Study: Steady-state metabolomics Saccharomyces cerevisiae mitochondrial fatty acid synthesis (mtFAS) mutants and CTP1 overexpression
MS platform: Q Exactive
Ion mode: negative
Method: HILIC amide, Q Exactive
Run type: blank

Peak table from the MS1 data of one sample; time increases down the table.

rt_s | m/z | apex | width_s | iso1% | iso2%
453 | 202.988 | 9.6e5 | 51 | 7 | -
454 | 187.010 | 1.4e6 | 31 | 3 | -
454 | 203.023 | 8.1e5 | 29 | - | -
455 | 141.017 | 1.0e6 | 34 | - | -
455 | 184.010 | 1.7e6 | 29 | 3 | 14
456 | 109.041 | 3.1e6 | 1 | 5 | -
456 | 83.025 | 2.4e6 | 1 | - | -
456 | 91.030 | 2.3e6 | 1 | - | -
456 | 145.052 | 1.2e6 | 2 | 6 | -
456 | 124.052 | 1.1e6 | 1 | - | -
456 | 122.036 | 9.4e5 | 3 | - | -
456 | 92.026 | 9.1e5 | 1 | - | -
456 | 107.037 | 9.0e5 | 3 | - | -
456 | 131.037 | 7.7e5 | 3 | - | -
458 | 117.020 | 1.1e6 | 1 | - | -
458 | 158.939 | 9.4e5 | 26 | - | -
462 | 109.041 | 2.7e6 | 1 | 6 | -
462 | 83.025 | 2.2e6 | 1 | - | -
462 | 91.030 | 2.1e6 | 1 | - | -
462 | 132.057 | 1.8e6 | 2 | - | -
462 | 117.020 | 1.0e6 | 1 | - | -
462 | 124.052 | 9.7e5 | 1 | - | -
462 | 107.037 | 9.4e5 | 1 | - | -
462 | 145.052 | 9.4e5 | 2 | - | -
462 | 105.046 | 9.2e5 | 1 | - | -
462 | 118.041 | 8.4e5 | 2 | - | -
462 | 136.052 | 8.2e5 | 2 | 6 | -
463 | 130.041 | 1.6e6 | 2 | - | -
463 | 171.068 | 9.7e5 | 2 | - | -
463 | 157.052 | 8.8e5 | 2 | - | -
463 | 131.037 | 8.6e5 | 2 | 7 | -
464 | 132.057 | 2.0e6 | 1 | - | -
464 | 130.041 | 1.6e6 | 1 | 8 | -
464 | 148.052 | 1.2e6 | 1 | - | -
464 | 145.052 | 1.2e6 | 1 | 8 | -
464 | 120.057 | 1.2e6 | 1 | - | -
464 | 134.036 | 1.2e6 | 1 | - | -
464 | 171.068 | 9.7e5 | 1 | - | -
464 | 136.052 | 9.6e5 | 1 | 7 | -
464 | 118.041 | 9.5e5 | 1 | - | -
464 | 105.046 | 9.5e5 | 1 | 8 | 71
464 | 157.052 | 8.9e5 | 1 | 10 | -
464 | 131.037 | 7.8e5 | 1 | - | -
466 | 109.041 | 3.3e6 | 2 | 5 | -
466 | 83.025 | 2.8e6 | 1 | - | -
466 | 91.030 | 2.1e6 | 2 | 5 | -
466 | 132.057 | 1.9e6 | 3 | 8 | 3
466 | 124.052 | 1.2e6 | 2 | - | -
466 | 145.052 | 1.0e6 | 2 | - | -
466 | 107.037 | 1.0e6 | 3 | - | -
466 | 92.026 | 9.4e5 | 2 | - | -
466 | 107.025 | 8.8e5 | 4 | - | -
466 | 157.052 | 8.6e5 | 4 | - | -
466 | 171.068 | 8.5e5 | 3 | - | -
467 | 83.025 | 2.7e6 | 3 | - | -
467 | 117.020 | 1.6e6 | 1 | - | -
472 | 105.046 | 8.6e5 | 2 | - | -
473 | 83.025 | 2.5e6 | 2 | - | -
475 | 83.025 | 3.1e6 | 1 | 4 | -
475 | 98.025 | 2.8e6 | 2 | - | -
475 | 91.030 | 2.8e6 | 3 | 5 | -
475 | 132.057 | 2.4e6 | 3 | - | -
475 | 122.036 | 1.6e6 | 2 | - | -
475 | 148.052 | 1.6e6 | 3 | - | -
475 | 117.020 | 1.6e6 | 1 | - | -
475 | 124.052 | 1.4e6 | 3 | - | -
475 | 145.052 | 1.4e6 | 3 | - | -
475 | 118.041 | 1.3e6 | 3 | 5 | -
475 | 136.052 | 1.2e6 | 3 | - | -
475 | 107.025 | 1.2e6 | 2 | - | -
475 | 107.037 | 1.1e6 | 3 | - | -
475 | 92.026 | 1.1e6 | 3 | - | -
475 | 95.025 | 1.1e6 | 3 | - | -
475 | 121.041 | 1.0e6 | 3 | - | -
475 | 82.030 | 9.7e5 | 2 | - | -
475 | 137.036 | 9.3e5 | 3 | - | -
475 | 150.068 | 7.9e5 | 3 | - | -
475 | 159.068 | 8.4e5 | 3 | 11 | -
475 | 163.063 | 7.9e5 | 3 | 8 | -
475 | 130.041 | 2.1e6 | 3 | - | -
475 | 120.057 | 1.6e6 | 3 | 6 | -
475 | 171.068 | 1.4e6 | 3 | 9 | -
475 | 157.052 | 1.2e6 | 3 | 9 | 6
475 | 131.037 | 1.1e6 | 3 | 7 | -
475 | 144.057 | 7.8e5 | 3 | - | -
479 | 83.025 | 1.0e6 | 2 | - | -
484 | 83.025 | 3.1e6 | 2 | 3 | -
484 | 148.052 | 1.6e6 | 2 | - | -
484 | 124.052 | 1.6e6 | 2 | - | -
484 | 134.036 | 1.5e6 | 2 | 7 | -
484 | 145.052 | 1.5e6 | 2 | - | -
484 | 122.036 | 1.4e6 | 2 | 7 | -
484 | 107.037 | 1.3e6 | 2 | - | -
484 | 136.052 | 1.2e6 | 2 | - | -
484 | 92.026 | 1.1e6 | 2 | - | -
484 | 107.025 | 1.1e6 | 2 | - | -
484 | 95.025 | 1.0e6 | 2 | - | -
484 | 117.019 | 9.2e5 | 1 | - | -
484 | 123.057 | 8.9e5 | 2 | 8 | -
484 | 150.067 | 8.5e5 | 2 | - | -
484 | 82.030 | 8.5e5 | 2 | - | -
484 | 121.041 | 8.2e5 | 2 | - | -
484 | 91.030 | 3.2e6 | 2 | 6 | -
484 | 105.046 | 1.4e6 | 2 | - | -
484 | 131.037 | 1.2e6 | 2 | - | -
484 | 116.026 | 1.1e6 | 4 | - | -
484 | 132.057 | 2.8e6 | 2 | 7 | -
484 | 130.041 | 2.4e6 | 2 | 8 | -
484 | 118.041 | 1.4e6 | 2 | - | -
486 | 136.892 | 1.7e6 | 5 | - | -
486 | 120.057 | 1.8e6 | 2 | - | -
486 | 171.068 | 1.5e6 | 2 | - | -
486 | 157.052 | 1.4e6 | 2 | - | -
486 | 159.068 | 1.2e6 | 2 | - | -
486 | 144.057 | 1.1e6 | 2 | - | -
486 | 163.063 | 1.0e6 | 2 | - | -
486 | 121.052 | 9.1e5 | 2 | - | -
486 | 175.063 | 8.2e5 | 2 | - | -
486 | 133.052 | 1.0e6 | 2 | - | -
486 | 82.030 | 1.0e6 | 1 | - | -
488 | 124.052 | 2.5e6 | 1 | 5 | 7
488 | 122.036 | 2.3e6 | 2 | - | -
488 | 136.052 | 2.2e6 | 1 | 7 | -
488 | 107.025 | 1.7e6 | 1 | - | -
488 | 95.025 | 1.6e6 | 2 | - | -
488 | 121.041 | 1.5e6 | 2 | - | -
488 | 82.030 | 1.3e6 | 1 | - | -
488 | 111.020 | 1.3e6 | 2 | - | -
488 | 125.036 | 1.2e6 | 1 | - | -
488 | 110.036 | 1.2e6 | 1 | - | -
488 | 137.036 | 1.2e6 | 2 | - | -
488 | 99.020 | 9.9e5 | 2 | - | -
488 | 82.041 | 9.8e5 | 1 | - | -
488 | 123.020 | 8.8e5 | 3 | - | -
488 | 97.041 | 8.3e5 | 1 | - | -
489 | 130.041 | 3.8e6 | 1 | 7 | 3
489 | 132.057 | 3.7e6 | 1 | 7 | 3
489 | 91.030 | 3.2e6 | 1 | 7 | -
489 | 120.057 | 2.8e6 | 1 | 6 | -
489 | 83.025 | 2.7e6 | 1 | - | -
489 | 134.036 | 2.4e6 | 1 | 5 | -
489 | 171.068 | 2.3e6 | 1 | 9 | -
489 | 157.052 | 2.1e6 | 1 | 10 | 6
489 | 148.052 | 2.1e6 | 1 | 8 | -
489 | 145.052 | 2.0e6 | 1 | 7 | 16
489 | 131.037 | 1.9e6 | 1 | 6 | -
489 | 105.046 | 1.8e6 | 1 | 6 | 50
489 | 118.041 | 1.7e6 | 1 | 8 | -
489 | 159.068 | 1.6e6 | 1 | - | -
489 | 107.037 | 1.5e6 | 1 | - | -
489 | 144.057 | 1.4e6 | 1 | - | -
489 | 121.052 | 1.4e6 | 1 | - | -
489 | 90.010 | 1.4e6 | 2 | - | -
489 | 116.026 | 1.3e6 | 1 | - | -
489 | 163.063 | 1.2e6 | 1 | 11 | -
489 | 160.052 | 1.1e6 | 1 | 9 | -
489 | 119.025 | 1.1e6 | 1 | - | -
489 | 92.026 | 1.1e6 | 1 | - | -
489 | 133.041 | 1.1e6 | 1 | - | -
489 | 133.052 | 1.1e6 | 1 | - | -
489 | 175.063 | 1.0e6 | 1 | 10 | 9
489 | 150.067 | 1.0e6 | 1 | - | -
489 | 146.036 | 1.0e6 | 1 | - | -
489 | 147.068 | 1.0e6 | 1 | - | -
489 | 162.068 | 1.0e6 | 1 | 8 | 14
489 | 123.057 | 9.8e5 | 1 | - | -
489 | 146.073 | 9.2e5 | 1 | 7 | -
489 | 89.015 | 9.1e5 | 1 | - | -
489 | 187.063 | 9.1e5 | 1 | - | -
489 | 156.057 | 8.7e5 | 1 | - | -
489 | 173.047 | 8.7e5 | 1 | - | -
489 | 189.078 | 8.0e5 | 1 | - | -
491 | 83.025 | 3.7e6 | 1 | - | -
491 | 136.052 | 1.4e6 | 2 | - | -
491 | 85.004 | 2.3e6 | 19 | - | -
493 | 83.025 | 3.6e6 | 1 | 4 | -
493 | 82.030 | 1.1e6 | 1 | - | -
493 | 135.046 | 2.4e6 | 5 | 9 | -
495 | 109.041 | 3.7e6 | 2 | - | -
495 | 122.036 | 1.3e6 | 2 | - | -
495 | 124.052 | 1.3e6 | 2 | - | -
495 | 107.045 | 8.0e5 | 3 | - | -
498 | 136.052 | 1.5e6 | 1 | - | -
498 | 120.057 | 4.0e6 | 3 | 7 | -
498 | 124.052 | 3.4e6 | 1 | - | -
498 | 171.068 | 3.3e6 | 3 | 10 | -
498 | 157.052 | 3.1e6 | 3 | - | -
498 | 107.045 | 2.4e6 | 1 | - | -
498 | 107.025 | 2.2e6 | 2 | 4 | -
498 | 144.057 | 2.1e6 | 3 | - | -
498 | 82.030 | 1.9e6 | 1 | - | -
498 | 121.052 | 1.8e6 | 3 | - | -
498 | 175.063 | 1.8e6 | 3 | - | -
498 | 162.068 | 1.6e6 | 3 | - | -
498 | 146.073 | 1.4e6 | 3 | 10 | -
498 | 133.041 | 1.4e6 | 4 | - | -
498 | 110.036 | 1.4e6 | 2 | - | -
498 | 82.041 | 1.2e6 | 1 | - | -
498 | 156.057 | 1.2e6 | 4 | - | -
498 | 189.078 | 1.2e6 | 3 | - | -
498 | 177.078 | 1.1e6 | 2 | - | -
498 | 198.079 | 1.1e6 | 4 | - | -
498 | 81.046 | 1.1e6 | 1 | - | -
498 | 149.047 | 1.1e6 | 3 | - | -
498 | 173.047 | 1.1e6 | 4 | - | -
498 | 187.063 | 1.1e6 | 4 | - | -
498 | 183.068 | 1.0e6 | 4 | - | -
498 | 97.041 | 9.8e5 | 2 | - | -
498 | 108.057 | 9.7e5 | 2 | - | -
498 | 138.068 | 9.4e5 | 2 | - | -
498 | 96.057 | 9.2e5 | 1 | - | -
498 | 172.063 | 9.1e5 | 4 | - | -
498 | 185.083 | 8.5e5 | 4 | - | -
498 | 202.074 | 8.1e5 | 3 | - | -
498 | 174.067 | 7.9e5 | 3 | - | -
498 | 115.031 | 7.8e5 | 4 | - | -
500 | 145.052 | 3.7e6 | 1 | 6 | -
500 | 134.036 | 3.7e6 | 3 | 7 | -
500 | 148.052 | 3.6e6 | 1 | 7 | -
500 | 105.046 | 3.4e6 | 1 | 6 | 67
500 | 118.041 | 3.3e6 | 1 | - | -
500 | 124.052 | 3.3e6 | 1 | - | -
500 | 122.036 | 3.0e6 | 1 | 7 | -
500 | 136.052 | 2.7e6 | 1 | 6 | -
500 | 107.037 | 2.7e6 | 1 | 5 | -
500 | 131.037 | 2.5e6 | 4 | 7 | -
500 | 159.068 | 2.4e6 | 3 | 8 | -
500 | 163.063 | 2.3e6 | 3 | - | -
500 | 150.067 | 2.3e6 | 1 | - | -
500 | 107.025 | 2.2e6 | 1 | - | -
500 | 92.026 | 2.1e6 | 1 | - | -
500 | 133.052 | 2.1e6 | 1 | 8 | -
500 | 123.057 | 2.1e6 | 1 | 8 | -
500 | 82.030 | 2.0e6 | 1 | - | -
500 | 121.041 | 1.9e6 | 1 | - | -
500 | 95.025 | 1.8e6 | 1 | - | -
500 | 116.026 | 1.7e6 | 3 | - | -
500 | 147.068 | 1.7e6 | 3 | - | -
500 | 90.010 | 1.6e6 | 5 | - | -
500 | 110.036 | 1.6e6 | 1 | - | -
500 | 160.052 | 1.5e6 | 4 | 6 | -
500 | 146.036 | 1.5e6 | 3 | - | -
500 | 119.025 | 1.4e6 | 4 | - | -
500 | 89.015 | 1.3e6 | 4 | - | -
500 | 125.036 | 1.2e6 | 1 | - | -
500 | 108.057 | 1.1e6 | 1 | - | -
500 | 173.083 | 1.1e6 | 3 | - | -
500 | 137.036 | 1.1e6 | 5 | - | -
500 | 142.041 | 1.1e6 | 3 | - | -
500 | 111.020 | 1.0e6 | 3 | - | -
500 | 97.041 | 1.0e6 | 1 | - | -
500 | 120.021 | 1.0e6 | 4 | - | -
500 | 81.046 | 1.0e6 | 1 | - | -
500 | 164.047 | 1.0e6 | 4 | - | -
500 | 161.047 | 9.9e5 | 5 | - | -
500 | 99.020 | 9.6e5 | 1 | - | -
500 | 135.057 | 8.9e5 | 3 | - | -
500 | 96.057 | 8.6e5 | 1 | - | -
500 | 139.052 | 8.2e5 | 1 | - | -
500 | 123.020 | 8.0e5 | 4 | - | -
500 | 166.062 | 7.8e5 | 1 | - | -
500 | 108.021 | 7.8e5 | 1 | - | -
500 | 94.030 | 7.8e5 | 1 | - | -
500 | 186.079 | 1.1e6 | 4 | 11 | -
501 | 179.035 | 2.0e6 | 3 | 8 | -
502 | 98.025 | 2.1e6 | 3 | - | -
502 | 131.037 | 1.4e6 | 1 | - | -
505 | 130.041 | 3.6e6 | 1 | 8 | 4
505 | 171.068 | 1.9e6 | 2 | - | -
505 | 131.037 | 1.9e6 | 1 | 8 | -
505 | 157.052 | 1.9e6 | 1 | - | -
505 | 144.057 | 1.3e6 | 1 | - | -
505 | 122.036 | 1.3e6 | 3 | - | -
505 | 121.052 | 1.1e6 | 3 | - | -
505 | 89.015 | 1.0e6 | 1 | - | -
505 | 183.068 | 8.3e5 | 1 | - | -
505 | 90.010 | 1.6e6 | 1 | - | -
505 | 119.025 | 9.5e5 | 3 | - | -
505 | 160.052 | 9.2e5 | 2 | - | -
505 | 133.041 | 8.8e5 | 2 | - | -
505 | 156.057 | 8.3e5 | 1 | - | -
507 | 148.052 | 3.0e6 | 2 | - | -
507 | 124.052 | 2.8e6 | 2 | 5 | -
507 | 95.025 | 1.6e6 | 2 | - | -
507 | 121.041 | 1.6e6 | 2 | - | -
507 | 111.020 | 1.2e6 | 2 | - | -
507 | 137.036 | 1.1e6 | 2 | - | -
507 | 125.036 | 1.1e6 | 2 | - | -
507 | 82.041 | 1.1e6 | 2 | - | -
507 | 97.041 | 9.6e5 | 2 | - | -
507 | 164.047 | 8.6e5 | 2 | - | -
508 | 145.052 | 3.1e6 | 2 | 9 | -
508 | 120.057 | 3.1e6 | 2 | - | -
508 | 105.046 | 3.0e6 | 2 | 7 | 66
508 | 118.041 | 2.7e6 | 2 | 7 | -
508 | 134.036 | 2.7e6 | 2 | 9 | -
508 | 107.037 | 2.5e6 | 2 | - | -
508 | 171.068 | 2.5e6 | 2 | - | -
508 | 122.036 | 2.3e6 | 2 | - | -
508 | 131.037 | 2.2e6 | 2 | - | -
508 | 92.026 | 2.0e6 | 2 | - | -
508 | 136.052 | 2.0e6 | 2 | - | -
508 | 82.030 | 1.8e6 | 2 | - | -
508 | 144.057 | 1.8e6 | 2 | - | -
508 | 159.068 | 1.7e6 | 2 | 12 | -
508 | 107.025 | 1.7e6 | 2 | 5 | -
508 | 133.052 | 1.6e6 | 2 | - | -
508 | 123.057 | 1.6e6 | 2 | 7 | 9
508 | 163.063 | 1.5e6 | 2 | 7 | -
508 | 116.026 | 1.5e6 | 2 | - | -
508 | 150.067 | 1.5e6 | 2 | 11 | -
508 | 147.068 | 1.3e6 | 2 | - | -
508 | 175.063 | 1.3e6 | 2 | 7 | -
508 | 110.036 | 1.2e6 | 2 | - | -
508 | 162.068 | 1.1e6 | 2 | 10 | 9
508 | 146.073 | 1.1e6 | 2 | - | -
508 | 146.036 | 1.0e6 | 2 | 10 | -
508 | 173.083 | 9.2e5 | 2 | - | -
508 | 189.078 | 8.8e5 | 2 | - | -
508 | 172.063 | 8.3e5 | 2 | - | -
508 | 81.046 | 8.1e5 | 2 | - | -
508 | 108.021 | 8.0e5 | 2 | - | -
508 | 149.047 | 7.9e5 | 2 | - | -
508 | 198.079 | 7.8e5 | 2 | - | -
509 | 82.030 | 8.4e5 | 1 | - | -
510 | 91.030 | 3.1e6 | 1 | - | -
510 | 83.025 | 2.8e6 | 2 | - | -
510 | 145.052 | 1.6e6 | 1 | - | -
510 | 124.052 | 1.4e6 | 2 | - | -
510 | 118.041 | 1.3e6 | 1 | - | -
510 | 92.026 | 1.1e6 | 1 | - | -
510 | 82.030 | 9.1e5 | 1 | - | -
510 | 150.067 | 8.6e5 | 2 | - | -
513 | 82.030 | 9.2e5 | 1 | - | -
513 | 136.892 | 2.1e6 | 3 | - | -
515 | 120.057 | 3.9e6 | 2 | 6 | -
515 | 124.052 | 3.6e6 | 2 | - | -
515 | 145.052 | 3.5e6 | 2 | - | -
515 | 105.046 | 3.3e6 | 2 | 7 | 64
515 | 118.041 | 3.3e6 | 2 | 5 | -
515 | 136.052 | 3.1e6 | 2 | - | -
515 | 171.068 | 3.0e6 | 2 | 9 | -
515 | 98.025 | 2.8e6 | 3 | 4 | -
515 | 107.037 | 2.8e6 | 2 | - | -
515 | 157.052 | 2.7e6 | 2 | 8 | -
515 | 131.037 | 2.6e6 | 2 | - | -
515 | 121.041 | 2.6e6 | 2 | 5 | -
515 | 95.025 | 2.6e6 | 2 | - | -
515 | 159.068 | 2.4e6 | 2 | 10 | -
515 | 150.068 | 2.2e6 | 2 | - | -
515 | 163.063 | 2.2e6 | 3 | - | -
515 | 133.052 | 2.0e6 | 2 | 6 | -
515 | 121.052 | 1.9e6 | 2 | - | -
515 | 123.057 | 1.9e6 | 2 | 6 | -
515 | 116.026 | 1.8e6 | 2 | - | -
515 | 175.063 | 1.8e6 | 2 | - | -
515 | 82.030 | 1.8e6 | 1 | - | -
515 | 144.057 | 1.8e6 | 2 | 8 | -
515 | 110.036 | 1.7e6 | 2 | - | -
515 | 162.068 | 1.7e6 | 2 | - | -
515 | 160.052 | 1.5e6 | 2 | 9 | -
515 | 111.020 | 1.5e6 | 2 | - | -
515 | 146.036 | 1.5e6 | 2 | - | -
515 | 119.025 | 1.5e6 | 2 | - | -
515 | 125.036 | 1.5e6 | 2 | - | -
515 | 137.036 | 1.5e6 | 3 | - | -
515 | 147.068 | 1.4e6 | 2 | - | -
515 | 149.047 | 1.4e6 | 2 | - | -
515 | 90.010 | 1.4e6 | 2 | - | -
515 | 133.041 | 1.3e6 | 2 | - | -
515 | 99.020 | 1.3e6 | 2 | - | -
515 | 146.073 | 1.3e6 | 2 | - | -
515 | 123.020 | 1.3e6 | 2 | - | -
515 | 187.063 | 1.3e6 | 3 | - | -
515 | 173.047 | 1.3e6 | 2 | - | -
515 | 173.083 | 1.3e6 | 2 | - | -
515 | 75.009 | 1.2e6 | 3 | - | -
515 | 189.078 | 1.2e6 | 2 | - | -
515 | 164.047 | 1.2e6 | 3 | - | -
515 | 97.041 | 1.1e6 | 2 | - | -
515 | 152.047 | 1.1e6 | 2 | - | -
515 | 150.031 | 1.1e6 | 2 | - | -
515 | 183.068 | 1.1e6 | 2 | - | -
515 | 108.057 | 1.0e6 | 2 | - | -
515 | 186.079 | 1.0e6 | 2 | - | -
515 | 172.063 | 9.9e5 | 2 | - | -
515 | 156.057 | 9.9e5 | 2 | - | -
515 | 142.041 | 9.9e5 | 2 | 14 | -
515 | 139.052 | 9.6e5 | 2 | - | -
515 | 198.079 | 9.5e5 | 2 | - | -
515 | 177.078 | 9.3e5 | 2 | - | -
515 | 94.030 | 9.1e5 | 3 | - | -
515 | 178.062 | 8.9e5 | 2 | - | -
515 | 166.062 | 8.7e5 | 2 | - | -
515 | 174.067 | 8.4e5 | 2 | - | -
515 | 138.031 | 8.1e5 | 2 | - | -
515 | 113.036 | 7.9e5 | 2 | - | -
515 | 185.083 | 7.8e5 | 2 | - | -
515 | 92.026 | 2.3e6 | 2 | - | -
515 | 81.046 | 1.0e6 | 2 | - | -
